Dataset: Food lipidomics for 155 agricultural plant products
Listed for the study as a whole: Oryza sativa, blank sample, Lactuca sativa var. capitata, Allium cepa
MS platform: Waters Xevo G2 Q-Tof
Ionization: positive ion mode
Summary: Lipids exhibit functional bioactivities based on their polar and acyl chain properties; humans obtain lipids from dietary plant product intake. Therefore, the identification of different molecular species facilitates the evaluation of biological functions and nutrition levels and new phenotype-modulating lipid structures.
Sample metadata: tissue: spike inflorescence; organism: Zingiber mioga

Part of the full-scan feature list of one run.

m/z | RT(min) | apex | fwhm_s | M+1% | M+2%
633.423 | 2.59 | 1.1e3 | 22 | - | -
676.451 | 2.59 | 8.6e2 | 7 | - | -
705.497 | 2.59 | 5.2e2 | 23 | - | -
646.469 | 2.62 | 1.9e3 | 10 | - | -
677.439 | 2.62 | 1.8e3 | 24 | - | -
702.492 | 2.62 | 1.3e3 | 8 | - | -
313.239 | 2.62 | 8.4e2 | 15 | - | -
249.184 | 2.62 | 7.2e2 | 13 | - | -
730.468 | 2.62 | 6.1e2 | 12 | - | -
722.494 | 2.62 | 5.7e2 | 13 | - | -
762.490 | 2.62 | 5.3e2 | 14 | - | -
361.272 | 2.65 | 2.4e3 | 26 | 30 | -
716.503 | 2.65 | 1.2e3 | 16 | - | -
622.453 | 2.65 | 1.1e3 | 10 | - | -
353.265 | 2.65 | 1.0e3 | 12 | - | -
170.131 | 2.65 | 9.7e2 | 22 | - | -
706.491 | 2.65 | 8.3e2 | 14 | - | -
231.175 | 2.65 | 7.4e2 | 18 | - | -
682.512 | 2.65 | 7.2e2 | 14 | - | -
631.448 | 2.65 | 5.8e2 | 15 | - | -
277.216 | 2.65 | 5.3e2 | 18 | - | -
382.279 | 2.65 | 5.0e2 | 18 | - | -
617.418 | 2.68 | 2.5e3 | 15 | - | -
713.510 | 2.68 | 2.2e3 | 12 | - | -
674.487 | 2.68 | 1.8e3 | 31 | 45 | -
632.432 | 2.68 | 1.7e3 | 13 | - | -
1324.910 | 2.68 | 1.6e3 | 8 | - | -
271.205 | 2.68 | 1.4e3 | 12 | - | -
217.195 | 2.68 | 1.2e3 | 26 | - | -
730.517 | 2.68 | 9.4e2 | 17 | - | -
741.513 | 2.68 | 8.9e2 | 11 | - | -
699.498 | 2.68 | 8.9e2 | 17 | - | -
589.431 | 2.68 | 7.0e2 | 20 | - | -
719.487 | 2.68 | 6.8e2 | 11 | 74 | -
750.485 | 2.68 | 6.1e2 | 30 | - | -
299.203 | 2.72 | 1.7e3 | 16 | - | -
676.436 | 2.72 | 1.3e3 | 18 | - | -
358.239 | 2.72 | 1.3e3 | 21 | - | -
740.519 | 2.72 | 9.2e2 | 14 | - | -
702.461 | 2.72 | 8.8e2 | 17 | - | -
701.489 | 2.72 | 7.0e2 | 11 | - | -
652.443 | 2.72 | 5.9e2 | 16 | - | -
328.322 | 2.72 | 5.7e2 | 7 | - | -
633.455 | 2.72 | 5.1e2 | 12 | - | -
275.200 | 2.72 | 4.9e2 | 12 | - | -
917.643 | 2.72 | 4.6e2 | 7 | - | -
685.465 | 2.76 | 1.5e3 | 11 | - | -
668.445 | 2.76 | 1.1e3 | 17 | - | -
696.530 | 2.76 | 7.8e2 | 18 | - | -
605.443 | 2.76 | 6.4e2 | 23 | - | -
588.430 | 2.76 | 6.1e2 | 19 | - | -
287.200 | 2.76 | 6.1e2 | 14 | - | -
758.564 | 2.76 | 3.3e2 | 15 | - | -
676.475 | 2.78 | 9.3e2 | 10 | - | -
786.555 | 2.78 | 7.4e2 | 14 | - | -
747.515 | 2.78 | 6.3e2 | 12 | - | -
781.519 | 2.78 | 5.0e2 | 11 | - | -
674.444 | 2.78 | 4.9e2 | 16 | - | -
724.505 | 2.78 | 4.8e2 | 17 | - | -
770.518 | 2.78 | 4.7e2 | 21 | - | -
390.262 | 2.78 | 4.6e2 | 12 | - | -
758.523 | 2.78 | 3.9e2 | 15 | - | -
659.415 | 2.80 | 1.1e3 | 18 | - | -
343.265 | 2.80 | 1.1e3 | 10 | - | -
726.528 | 2.80 | 9.8e2 | 19 | - | -
416.308 | 2.80 | 6.3e2 | 20 | - | -
751.487 | 2.80 | 5.6e2 | 19 | - | -
727.544 | 2.80 | 5.5e2 | 12 | - | -
707.493 | 2.80 | 5.3e2 | 12 | - | -
295.226 | 2.82 | 1.7e3 | 22 | - | -
668.487 | 2.82 | 9.3e2 | 11 | - | -
741.524 | 2.82 | 8.0e2 | 14 | - | -
190.958 | 2.82 | 7.2e2 | 22 | - | -
669.457 | 2.82 | 5.5e2 | 16 | - | -
787.516 | 2.82 | 5.2e2 | 22 | - | -
640.469 | 2.82 | 5.0e2 | 16 | - | -
640.444 | 2.82 | 3.8e2 | 12 | - | -
430.271 | 2.85 | 1.4e3 | 10 | - | -
660.428 | 2.85 | 1.1e3 | 11 | - | -
634.455 | 2.85 | 1.1e3 | 11 | - | -
772.568 | 2.85 | 1.0e3 | 16 | - | -
712.495 | 2.85 | 9.7e2 | 15 | - | -
287.236 | 2.85 | 8.9e2 | 15 | - | -
746.515 | 2.85 | 7.2e2 | 15 | - | -
585.414 | 2.85 | 6.3e2 | 19 | - | -
566.378 | 2.85 | 6.1e2 | 11 | - | -
786.588 | 2.85 | 4.8e2 | 12 | - | -
571.424 | 2.85 | 4.7e2 | 21 | - | -
743.545 | 2.85 | 4.6e2 | 24 | - | -
641.469 | 2.85 | 4.6e2 | 7 | - | -
731.490 | 2.85 | 4.2e2 | 16 | - | -
617.427 | 2.88 | 2.3e3 | 15 | - | -
686.491 | 2.88 | 1.9e3 | 23 | - | -
659.446 | 2.88 | 1.5e3 | 8 | - | -
615.425 | 2.88 | 1.4e3 | 9 | - | -
333.242 | 2.88 | 1.2e3 | 12 | 29 | -
705.472 | 2.88 | 1.1e3 | 20 | - | -
442.329 | 2.88 | 1.0e3 | 9 | - | -
727.521 | 2.88 | 9.6e2 | 10 | - | -
637.434 | 2.88 | 8.3e2 | 16 | - | -
552.398 | 2.88 | 7.9e2 | 10 | - | -
623.461 | 2.88 | 6.7e2 | 10 | - | -
353.265 | 2.88 | 6.1e2 | 14 | - | -
708.469 | 2.88 | 6.1e2 | 14 | - | -
715.475 | 2.88 | 5.3e2 | 12 | - | -
737.521 | 2.88 | 5.0e2 | 21 | - | -
788.540 | 2.88 | 4.7e2 | 11 | - | -
588.413 | 2.88 | 4.2e2 | 13 | - | -
344.261 | 2.92 | 1.6e3 | 7 | - | -
372.251 | 2.92 | 1.5e3 | 6 | - | -
665.468 | 2.92 | 1.4e3 | 20 | - | -
687.485 | 2.92 | 1.3e3 | 10 | - | -
310.310 | 2.92 | 1.3e3 | 7 | - | -
647.460 | 2.92 | 1.3e3 | 14 | - | -
318.242 | 2.92 | 1.3e3 | 33 | - | -
660.468 | 2.92 | 1.1e3 | 20 | - | -
658.508 | 2.92 | 1.1e3 | 11 | - | -
644.470 | 2.92 | 1.0e3 | 27 | - | -
721.467 | 2.92 | 9.7e2 | 26 | - | -
708.499 | 2.92 | 9.0e2 | 28 | - | -
338.272 | 2.92 | 8.9e2 | 13 | - | -
666.461 | 2.92 | 8.5e2 | 12 | - | -
442.345 | 2.92 | 6.2e2 | 10 | - | -
726.515 | 2.92 | 6.2e2 | 15 | - | -
633.473 | 2.92 | 5.6e2 | 12 | - | -
693.504 | 2.92 | 4.5e2 | 11 | - | -
726.554 | 2.92 | 4.3e2 | 13 | - | -
588.444 | 2.94 | 1.7e3 | 6 | 46 | -
441.337 | 2.94 | 1.2e3 | 14 | - | -
683.484 | 2.94 | 1.2e3 | 31 | - | -
722.473 | 2.94 | 1.1e3 | 10 | - | -
732.512 | 2.94 | 9.4e2 | 30 | - | -
347.262 | 2.94 | 8.1e2 | 9 | - | -
848.581 | 2.94 | 7.6e2 | 16 | - | -
695.429 | 2.94 | 6.2e2 | 8 | - | -
694.455 | 2.94 | 5.2e2 | 18 | - | -
191.177 | 2.94 | 4.0e2 | 20 | - | -
757.536 | 2.96 | 1.4e3 | 10 | - | -
664.463 | 2.96 | 1.2e3 | 5 | - | -
693.474 | 2.96 | 9.1e2 | 10 | - | -
676.467 | 2.96 | 8.3e2 | 18 | - | -
721.445 | 2.96 | 7.8e2 | 10 | - | -
740.533 | 2.96 | 5.9e2 | 10 | - | -
722.459 | 2.96 | 5.3e2 | 12 | - | -
729.505 | 2.96 | 4.9e2 | 11 | - | -
384.331 | 2.96 | 4.8e2 | 11 | - | -
685.474 | 2.98 | 8.8e2 | 7 | - | -
744.543 | 2.98 | 8.5e2 | 12 | - | -
728.528 | 2.98 | 8.3e2 | 8 | - | -
773.519 | 2.98 | 7.9e2 | 6 | - | -
797.549 | 2.98 | 7.9e2 | 9 | - | -
647.489 | 2.98 | 7.3e2 | 4 | - | -
720.501 | 2.98 | 6.2e2 | 11 | - | -
800.569 | 2.98 | 6.0e2 | 7 | - | -
766.511 | 2.98 | 5.5e2 | 8 | - | -
689.509 | 2.98 | 4.7e2 | 10 | - | -
778.507 | 2.98 | 4.5e2 | 12 | - | -
799.554 | 2.98 | 4.4e2 | 10 | - | -
759.519 | 2.98 | 4.1e2 | 5 | - | -
850.579 | 3.00 | 1.2e3 | 14 | - | -
149.931 | 3.00 | 1.1e3 | 26 | - | -
637.448 | 3.00 | 1.0e3 | 7 | - | -
794.532 | 3.00 | 1.0e3 | 8 | - | -
659.494 | 3.00 | 7.1e2 | 12 | - | -
171.150 | 3.00 | 6.0e2 | 11 | - | -
785.531 | 3.00 | 5.0e2 | 15 | - | -
772.521 | 3.00 | 4.4e2 | 11 | - | -
812.540 | 3.00 | 3.7e2 | 4 | - | -
636.434 | 3.01 | 1.5e3 | 9 | - | -
356.295 | 3.01 | 1.4e3 | 6 | - | -
730.529 | 3.01 | 1.2e3 | 19 | - | -
783.501 | 3.01 | 7.3e2 | 11 | - | -
824.558 | 3.01 | 7.0e2 | 14 | - | -
732.464 | 3.01 | 6.3e2 | 22 | - | -
752.508 | 3.01 | 6.0e2 | 10 | - | -
750.528 | 3.01 | 5.8e2 | 9 | - | -
669.465 | 3.01 | 4.3e2 | 6 | - | -
678.434 | 3.01 | 4.0e2 | 11 | - | -
111.093 | 3.01 | 3.6e2 | 15 | - | -
448.343 | 3.02 | 9.9e2 | 6 | - | -
734.519 | 3.02 | 9.6e2 | 27 | - | -
487.298 | 3.02 | 7.7e2 | 9 | - | -
745.525 | 3.02 | 7.3e2 | 16 | - | -
790.551 | 3.02 | 6.2e2 | 18 | - | -
208.171 | 3.02 | 4.6e2 | 12 | - | -
598.486 | 3.03 | 1.9e3 | 10 | - | -
673.466 | 3.03 | 1.6e3 | 3 | - | -
682.484 | 3.03 | 1.6e3 | 18 | - | -
645.461 | 3.03 | 1.1e3 | 5 | - | -
731.533 | 3.03 | 9.8e2 | 19 | - | -
658.500 | 3.03 | 8.8e2 | 8 | - | -
766.493 | 3.03 | 5.4e2 | 11 | - | -
170.128 | 3.03 | 4.9e2 | 6 | - | -
388.320 | 3.05 | 2.0e3 | 5 | - | -
664.477 | 3.05 | 1.4e3 | 16 | - | -
573.445 | 3.05 | 9.2e2 | 9 | - | -
731.500 | 3.05 | 6.6e2 | 13 | - | -
704.503 | 3.05 | 6.0e2 | 6 | - | -
358.238 | 3.05 | 5.9e2 | 11 | - | -
748.504 | 3.05 | 5.8e2 | 10 | - | -
335.219 | 3.05 | 5.7e2 | 5 | - | -
599.426 | 3.05 | 5.3e2 | 8 | - | -
786.528 | 3.05 | 4.9e2 | 10 | - | -
662.477 | 3.07 | 2.0e3 | 10 | - | -
698.498 | 3.07 | 9.5e2 | 8 | - | -
630.468 | 3.07 | 9.1e2 | 6 | - | -
219.175 | 3.07 | 7.6e2 | 9 | - | -
701.517 | 3.07 | 7.5e2 | 10 | - | -
647.500 | 3.07 | 7.4e2 | 7 | - | -
691.506 | 3.07 | 5.3e2 | 13 | - | -
650.488 | 3.07 | 4.8e2 | 11 | - | -
344.260 | 3.10 | 2.3e3 | 7 | - | -
664.497 | 3.10 | 1.8e3 | 11 | - | -
471.310 | 3.10 | 1.7e3 | 6 | - | -
644.460 | 3.10 | 1.3e3 | 25 | 63 | -
640.439 | 3.10 | 8.4e2 | 8 | - | -
722.548 | 3.10 | 7.9e2 | 12 | - | -
713.499 | 3.10 | 7.1e2 | 8 | - | -
590.441 | 3.10 | 5.5e2 | 12 | - | -
707.520 | 3.10 | 5.1e2 | 9 | - | -
932.658 | 3.10 | 4.9e2 | 9 | - | -
696.495 | 3.10 | 4.9e2 | 9 | - | -
412.286 | 3.10 | 3.6e2 | 9 | - | -
597.405 | 3.12 | 1.6e3 | 9 | 31 | -
209.080 | 3.12 | 1.6e3 | 8 | - | -
634.450 | 3.12 | 1.2e3 | 14 | - | -
450.358 | 3.12 | 1.1e3 | 7 | - | -
603.458 | 3.12 | 1.1e3 | 11 | - | -
449.339 | 3.12 | 7.4e2 | 9 | - | -
667.495 | 3.12 | 6.2e2 | 12 | - | -
796.550 | 3.15 | 2.3e3 | 11 | - | -
448.293 | 3.15 | 1.6e3 | 14 | - | -
203.179 | 3.15 | 1.2e3 | 18 | - | -
886.612 | 3.15 | 1.1e3 | 5 | - | -
661.441 | 3.15 | 1.1e3 | 8 | - | -
450.350 | 3.15 | 1.1e3 | 11 | - | -
676.510 | 3.15 | 1.0e3 | 7 | - | -
404.290 | 3.15 | 1.0e3 | 5 | - | -
814.554 | 3.15 | 9.2e2 | 10 | - | -
761.493 | 3.15 | 7.8e2 | 9 | - | -
677.440 | 3.15 | 7.4e2 | 10 | - | -
771.535 | 3.15 | 6.6e2 | 15 | - | -
746.537 | 3.15 | 4.0e2 | 7 | - | -
798.558 | 3.16 | 1.4e3 | 9 | - | -
617.447 | 3.16 | 1.4e3 | 7 | - | -
799.571 | 3.16 | 1.2e3 | 7 | - | -
695.490 | 3.16 | 8.4e2 | 11 | - | -
734.495 | 3.16 | 8.0e2 | 9 | - | -
599.458 | 3.16 | 7.8e2 | 14 | - | -
767.521 | 3.16 | 7.4e2 | 6 | - | -
713.533 | 3.16 | 7.3e2 | 9 | - | -
694.484 | 3.16 | 7.2e2 | 17 | - | -
622.459 | 3.16 | 7.2e2 | 7 | - | -
817.538 | 3.16 | 5.3e2 | 9 | - | -
770.552 | 3.16 | 5.3e2 | 8 | - | -
181.119 | 3.16 | 4.6e2 | 7 | - | -
856.619 | 3.16 | 4.6e2 | 10 | - | -
395.369 | 3.18 | 1.9e3 | 4 | - | -
712.511 | 3.18 | 1.3e3 | 10 | - | -
807.527 | 3.18 | 7.7e2 | 7 | - | -
269.198 | 3.18 | 6.0e2 | 7 | - | -
758.540 | 3.18 | 5.1e2 | 4 | - | -
729.484 | 3.18 | 4.8e2 | 13 | - | -
778.528 | 3.18 | 4.8e2 | 18 | - | -
721.534 | 3.18 | 4.0e2 | 13 | - | -
703.488 | 3.19 | 1.2e3 | 10 | - | -
170.126 | 3.19 | 7.4e2 | 7 | - | -
667.483 | 3.19 | 6.9e2 | 10 | - | -
857.572 | 3.19 | 6.2e2 | 8 | - | -
453.336 | 3.19 | 6.1e2 | 9 | - | -
526.425 | 3.19 | 4.6e2 | 7 | - | -
448.285 | 3.20 | 2.0e3 | 14 | - | -
797.551 | 3.20 | 1.4e3 | 6 | - | -
659.436 | 3.20 | 8.0e2 | 7 | - | -
658.490 | 3.20 | 7.2e2 | 7 | - | -
779.512 | 3.20 | 6.7e2 | 9 | - | -
816.590 | 3.20 | 6.3e2 | 7 | - | -
719.460 | 3.20 | 3.8e2 | 7 | - | -
654.455 | 3.21 | 2.1e3 | 11 | - | -
823.595 | 3.21 | 1.9e3 | 14 | 55 | -
763.508 | 3.21 | 6.6e2 | 6 | - | -
424.792 | 3.21 | 5.5e2 | 8 | - | -
566.376 | 3.21 | 4.4e2 | 10 | - | -
268.192 | 3.21 | 4.3e2 | 16 | - | -
823.585 | 3.23 | 2.5e3 | 8 | - | -
635.435 | 3.23 | 1.1e3 | 12 | - | -
640.429 | 3.23 | 8.1e2 | 8 | - | -
693.496 | 3.23 | 8.0e2 | 14 | - | -
801.545 | 3.23 | 6.9e2 | 11 | - | -
660.508 | 3.23 | 4.5e2 | 8 | - | -
496.337 | 3.25 | 1.9e3 | 6 | - | -
269.200 | 3.25 | 1.1e3 | 11 | - | -
699.521 | 3.25 | 8.6e2 | 10 | - | -
181.123 | 3.25 | 7.1e2 | 15 | - | -
321.247 | 3.25 | 6.3e2 | 20 | - | -
702.488 | 3.27 | 1.7e3 | 5 | - | -
718.477 | 3.27 | 1.7e3 | 8 | - | -
586.420 | 3.27 | 1.6e3 | 7 | - | -
647.492 | 3.27 | 1.5e3 | 7 | - | -
754.523 | 3.27 | 1.5e3 | 15 | - | -
632.425 | 3.27 | 1.2e3 | 8 | - | -
769.529 | 3.27 | 7.3e2 | 11 | - | -
825.585 | 3.27 | 6.8e2 | 8 | - | -
746.495 | 3.27 | 6.3e2 | 16 | - | -
696.514 | 3.27 | 5.6e2 | 12 | - | -
676.445 | 3.27 | 5.4e2 | 6 | - | -
838.586 | 3.27 | 5.0e2 | 7 | - | -
709.536 | 3.27 | 4.5e2 | 15 | - | -
758.486 | 3.27 | 4.2e2 | 7 | - | -
632.468 | 3.29 | 2.4e3 | 14 | - | -
583.426 | 3.29 | 1.3e3 | 10 | - | -
686.487 | 3.29 | 1.2e3 | 8 | 54 | -
568.411 | 3.29 | 1.0e3 | 7 | - | -
790.553 | 3.29 | 9.6e2 | 14 | 62 | -
742.497 | 3.29 | 9.5e2 | 13 | - | -
815.552 | 3.29 | 8.3e2 | 7 | - | -
587.412 | 3.29 | 6.5e2 | 16 | - | -
668.500 | 3.29 | 5.8e2 | 9 | - | -
725.521 | 3.29 | 5.8e2 | 8 | - | -
396.287 | 3.29 | 3.4e2 | 7 | - | -
803.554 | 3.29 | 3.3e2 | 8 | - | -
395.368 | 3.30 | 1.2e3 | 5 | - | -
761.512 | 3.30 | 9.2e2 | 10 | - | -
742.464 | 3.30 | 9.1e2 | 3 | - | -
636.458 | 3.30 | 8.6e2 | 9 | - | -
782.562 | 3.30 | 7.9e2 | 6 | - | -
854.560 | 3.30 | 7.4e2 | 9 | - | -
924.652 | 3.30 | 7.0e2 | 14 | - | -
715.531 | 3.30 | 6.9e2 | 10 | - | -
703.510 | 3.30 | 6.7e2 | 12 | - | -
797.586 | 3.30 | 6.0e2 | 6 | - | -
710.533 | 3.30 | 5.5e2 | 10 | - | -
769.515 | 3.30 | 4.3e2 | 14 | - | -
727.481 | 3.30 | 4.2e2 | 6 | - | -
900.618 | 3.30 | 4.1e2 | 8 | - | -
856.591 | 3.31 | 1.4e3 | 21 | 70 | -
255.212 | 3.31 | 1.2e3 | 9 | - | -
773.554 | 3.31 | 1.1e3 | 14 | - | -
767.517 | 3.31 | 1.0e3 | 10 | - | -
622.444 | 3.31 | 8.2e2 | 11 | - | -
735.521 | 3.31 | 6.6e2 | 17 | - | -
659.496 | 3.31 | 5.9e2 | 4 | - | -
725.556 | 3.31 | 3.9e2 | 6 | - | -
653.489 | 3.33 | 1.3e3 | 5 | - | -
722.528 | 3.33 | 1.2e3 | 11 | - | -
800.572 | 3.33 | 1.0e3 | 17 | - | -
784.548 | 3.33 | 9.3e2 | 10 | - | -
696.498 | 3.33 | 8.2e2 | 14 | - | -
692.498 | 3.33 | 8.1e2 | 30 | - | -
770.568 | 3.33 | 8.0e2 | 11 | - | -
802.558 | 3.33 | 7.8e2 | 15 | - | -
786.513 | 3.33 | 7.0e2 | 12 | - | -
284.211 | 3.33 | 6.7e2 | 16 | - | -
707.508 | 3.33 | 6.2e2 | 11 | - | -
694.504 | 3.33 | 6.0e2 | 10 | - | -
869.630 | 3.33 | 4.4e2 | 7 | - | -
271.206 | 3.33 | 3.8e2 | 11 | - | -
384.323 | 3.35 | 2.4e3 | 11 | - | -
614.422 | 3.35 | 2.2e3 | 12 | - | -
207.174 | 3.35 | 2.0e3 | 18 | - | -
682.503 | 3.35 | 2.0e3 | 13 | 54 | -
851.599 | 3.35 | 1.6e3 | 7 | - | -
688.498 | 3.35 | 1.4e3 | 24 | - | -
661.491 | 3.35 | 9.6e2 | 6 | - | -
758.563 | 3.35 | 9.0e2 | 10 | - | -
171.152 | 3.35 | 7.9e2 | 4 | - | -
697.500 | 3.35 | 7.9e2 | 12 | - | -
861.569 | 3.35 | 7.2e2 | 10 | - | -
673.461 | 3.35 | 6.7e2 | 14 | - | -
591.443 | 3.35 | 4.7e2 | 8 | - | -
588.442 | 3.35 | 4.2e2 | 9 | - | -
811.569 | 3.35 | 4.1e2 | 8 | - | -
925.654 | 3.35 | 3.8e2 | 9 | - | -
344.259 | 3.36 | 1.6e3 | 7 | - | -
682.512 | 3.36 | 1.6e3 | 14 | 67 | -
732.525 | 3.36 | 1.2e3 | 24 | - | -
766.507 | 3.36 | 1.1e3 | 9 | - | -
723.536 | 3.36 | 1.1e3 | 7 | - | -
677.501 | 3.36 | 1.1e3 | 11 | - | -
810.579 | 3.36 | 9.2e2 | 14 | - | -
686.475 | 3.36 | 8.3e2 | 13 | - | -
794.554 | 3.36 | 7.5e2 | 7 | - | -
635.451 | 3.36 | 7.1e2 | 7 | - | -
215.177 | 3.36 | 6.0e2 | 11 | - | -
687.455 | 3.36 | 4.2e2 | 8 | - | -
711.507 | 3.39 | 2.2e3 | 28 | - | -
772.555 | 3.39 | 1.9e3 | 8 | - | -
712.509 | 3.39 | 1.7e3 | 15 | - | -
850.596 | 3.39 | 1.5e3 | 10 | - | -
586.430 | 3.39 | 1.5e3 | 5 | - | -
693.485 | 3.39 | 1.3e3 | 17 | - | -
734.531 | 3.39 | 1.2e3 | 25 | - | -
317.213 | 3.39 | 8.9e2 | 8 | - | -
813.580 | 3.39 | 7.8e2 | 16 | - | -
605.442 | 3.39 | 7.5e2 | 8 | - | -
636.481 | 3.39 | 7.0e2 | 9 | - | -
855.613 | 3.39 | 7.0e2 | 9 | - | -
687.500 | 3.39 | 5.9e2 | 9 | - | -
786.525 | 3.39 | 5.2e2 | 14 | - | -
720.507 | 3.41 | 2.1e3 | 10 | 49 | -
